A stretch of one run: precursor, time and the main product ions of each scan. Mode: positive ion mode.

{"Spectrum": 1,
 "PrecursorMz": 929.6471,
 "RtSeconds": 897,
 "mass": [189.1125,193.0540,200.9521,203.1282,213.2034,226.9519,263.0935,277.1464,298.3004,323.0992,361.2409,530.4267,925.7111,926.7217,927.7059,929.6541],
 "abundance": [6,7,4,4,4,6,3,3,3,3,4,4,4,4,4,100]}

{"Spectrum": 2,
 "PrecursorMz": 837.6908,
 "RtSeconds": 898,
 "mass": [179.0020,783.6884,784.6909,785.6897,786.6921,787.6910,788.6893,837.6962],
 "abundance": [2,23,21,14,5,2,1,100]}

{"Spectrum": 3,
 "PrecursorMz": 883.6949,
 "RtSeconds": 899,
 "mass": [179.0018,183.0139,226.9525,435.2940,519.3863,529.4241,772.6760,783.6856,880.7200,881.7051,883.7023],
 "abundance": [3,2,3,2,4,3,3,3,2,49,100]}

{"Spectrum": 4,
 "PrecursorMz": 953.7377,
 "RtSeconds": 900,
 "mass": [179.0020,193.0147,193.0536,200.9534,226.9509,267.0362,297.2984,298.2992,311.3137,312.3142,519.3163,529.4268,530.4327,531.4264,547.4409,949.8298,953.7437],
 "abundance": [2,3,4,3,4,3,8,2,3,3,2,3,2,2,2,2,100]}

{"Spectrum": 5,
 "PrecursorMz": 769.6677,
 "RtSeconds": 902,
 "mass": [164.9870,165.9867,166.9815,179.0022,180.0024,180.9815,180.9991,194.9972,197.0128,200.9539,249.0797,250.0800,251.0779,263.0949,265.0727,267.0882,281.1041,417.2659,418.2683,431.2837,435.2780,769.6733],
 "abundance": [33,4,4,100,16,9,10,10,7,3,16,3,3,26,5,4,9,19,11,7,5,66]}

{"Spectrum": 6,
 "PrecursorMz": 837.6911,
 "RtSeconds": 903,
 "mass": [158.9672,179.0024,200.9535,531.4056,783.6867,784.6901,785.6896,786.6887,787.6912,837.6955],
 "abundance": [1,2,1,1,18,20,17,5,1,100]}

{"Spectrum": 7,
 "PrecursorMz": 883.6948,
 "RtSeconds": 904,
 "mass": [200.9535,226.9526,519.3835,520.3900,529.4277,546.8621,771.6820,773.6694,774.6730,783.6860,880.7098,881.7036,883.7003],
 "abundance": [5,3,3,2,2,2,5,2,2,3,3,48,100]}

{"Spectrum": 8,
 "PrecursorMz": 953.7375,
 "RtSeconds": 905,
 "mass": [158.9654,179.0033,180.9991,193.0557,226.9534,263.0941,267.0340,277.1466,297.2966,298.2988,311.3118,315.3055,329.3230,381.3916,445.3355,447.3343,529.4238,530.4287,601.4832,771.6661,951.8836,953.7441],
 "abundance": [1,2,1,2,2,2,2,3,5,2,4,2,2,1,2,1,2,2,1,1,2,100]}

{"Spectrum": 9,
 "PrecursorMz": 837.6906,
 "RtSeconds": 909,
 "mass": [179.0020,180.0011,532.4046,783.6895,784.6912,785.6892,785.8026,786.6890,787.6885,837.6965],
 "abundance": [2,1,1,20,18,14,1,5,1,100]}

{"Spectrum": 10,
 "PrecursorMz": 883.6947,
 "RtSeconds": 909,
 "mass": [183.0144,200.9538,226.9519,519.3870,521.3870,529.4254,530.4263,770.6736,771.6730,783.6892,880.7203,881.7059,883.7012],
 "abundance": [2,2,2,2,2,2,2,2,4,3,2,47,100]}

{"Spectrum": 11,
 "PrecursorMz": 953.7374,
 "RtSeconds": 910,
 "mass": [179.0026,180.0010,194.9986,200.9523,226.9533,264.0961,277.1442,278.1472,297.2972,298.2998,299.2949,311.3112,431.2807,432.2773,445.3351,446.3394,478.8802,529.4243,601.4844,698.6215,951.8849,953.7439],
 "abundance": [3,2,2,2,3,2,3,2,5,2,2,3,2,2,2,2,2,5,2,2,3,100]}

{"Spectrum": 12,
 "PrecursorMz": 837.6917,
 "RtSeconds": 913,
 "mass": [179.0017,200.9524,264.0954,531.4090,783.6876,784.6915,785.6920,786.6918,787.6883,837.6971],
 "abundance": [1,1,1,1,24,20,12,7,1,100]}

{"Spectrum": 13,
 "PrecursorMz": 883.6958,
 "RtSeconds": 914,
 "mass": [179.0011,200.9532,226.9521,478.8764,529.4256,530.4300,546.8677,771.6686,772.6707,773.6693,783.6882,880.7062,881.7050,881.9219,883.7011],
 "abundance": [3,3,4,2,3,2,2,3,4,2,3,2,60,2,100]}

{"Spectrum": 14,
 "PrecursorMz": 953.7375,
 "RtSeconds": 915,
 "mass": [158.9647,179.0014,193.0522,226.9512,263.0941,277.1473,297.2978,298.2976,311.3120,315.3071,431.2817,445.3329,446.3327,529.4287,530.4316,546.8671,549.5816,698.6193,949.8313,951.7353,951.8767,953.7450],
 "abundance": [2,2,2,3,2,2,7,3,3,4,2,3,2,3,3,2,2,2,2,2,2,100]}

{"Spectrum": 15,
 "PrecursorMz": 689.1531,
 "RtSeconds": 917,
 "mass": [200.9522,207.0330,209.0302,216.9408,221.0859,222.0852,267.0006,267.9995,281.0489,341.0176,342.0176,343.0165,352.9152,355.0697,356.0690,357.0666,359.0284,400.9863,430.0874,431.0824,640.6020,689.1568],
 "abundance": [4,10,4,5,7,5,5,5,4,22,18,9,5,7,9,6,4,4,4,5,4,100]}

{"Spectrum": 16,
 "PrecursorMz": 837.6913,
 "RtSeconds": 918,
 "mass": [158.9645,179.0020,200.9532,532.4080,783.6881,784.0210,784.6910,784.8021,785.6921,786.6923,787.6891,837.6969],
 "abundance": [1,2,1,1,17,1,17,1,12,5,2,100]}

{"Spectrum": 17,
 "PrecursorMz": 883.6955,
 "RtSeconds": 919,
 "mass": [183.0151,226.9525,267.1068,311.3093,519.3855,520.3921,771.6676,772.6684,783.6899,879.7379,881.7048,883.7009],
 "abundance": [4,2,3,2,2,2,2,4,4,2,47,100]}

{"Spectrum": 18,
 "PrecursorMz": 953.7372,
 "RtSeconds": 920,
 "mass": [158.9655,193.0561,194.9953,200.9523,226.9510,267.0345,277.1463,297.2954,311.3125,315.3086,316.3117,431.2821,445.3325,446.3323,529.4263,530.4315,951.8714,953.7444],
 "abundance": [2,3,2,2,2,3,4,5,3,2,2,2,2,2,2,2,3,100]}

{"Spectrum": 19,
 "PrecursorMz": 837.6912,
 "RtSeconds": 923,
 "mass": [179.0024,180.0027,531.4034,783.6886,784.6895,785.6914,786.6926,787.6901,797.7056,837.6959],
 "abundance": [2,1,1,21,24,16,6,2,1,100]}

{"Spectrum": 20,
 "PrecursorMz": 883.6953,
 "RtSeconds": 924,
 "mass": [179.0024,200.9535,445.3344,478.8737,520.3909,771.6725,772.6718,773.6767,783.6882,880.7084,881.7043,883.7015],
 "abundance": [3,3,2,3,2,2,5,4,6,3,57,100]}

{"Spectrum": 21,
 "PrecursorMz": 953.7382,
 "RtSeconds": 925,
 "mass": [158.9640,179.0032,193.0538,200.9518,226.9523,267.0420,277.1457,297.2974,298.2988,311.3113,315.3062,329.3240,431.2801,445.3339,529.4291,546.8678,601.4868,771.6667,951.7321,953.7444],
 "abundance": [2,2,2,2,3,2,3,3,3,2,1,2,1,3,3,2,2,2,2,100]}

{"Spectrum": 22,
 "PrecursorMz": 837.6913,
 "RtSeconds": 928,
 "mass": [179.0021,180.0016,226.9550,531.4058,532.4033,783.6878,784.6897,785.5514,785.6909,786.6936,787.6862,798.7103,837.6963],
 "abundance": [2,1,1,2,1,19,19,1,16,4,1,1,100]}

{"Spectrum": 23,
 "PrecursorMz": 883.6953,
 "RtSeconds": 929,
 "mass": [200.9527,226.9531,277.1466,445.3324,519.3884,529.4301,530.4301,771.6664,772.6741,773.6714,783.6890,810.6688,880.7094,881.7042,883.7017],
 "abundance": [2,2,2,2,2,2,2,3,2,2,5,2,2,57,100]}

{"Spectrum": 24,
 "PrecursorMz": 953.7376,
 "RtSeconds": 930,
 "mass": [170.0235,179.0040,193.0541,226.9537,267.0359,297.2970,298.3003,311.3123,312.3178,315.3055,445.3308,446.3339,478.8783,519.3182,529.4292,530.4283,548.4426,602.4802,770.6771,949.7360,951.8128,953.7443],
 "abundance": [2,4,4,3,3,7,2,3,2,2,2,2,2,2,2,2,2,3,2,2,2,100]}

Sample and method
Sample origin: Streptomyces
Mass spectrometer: Bruker maXis ESI Quadrupole TOF
Extract: methanol, solid phase extraction
Medium: YPM agar
Material: agar culture extract
Accession: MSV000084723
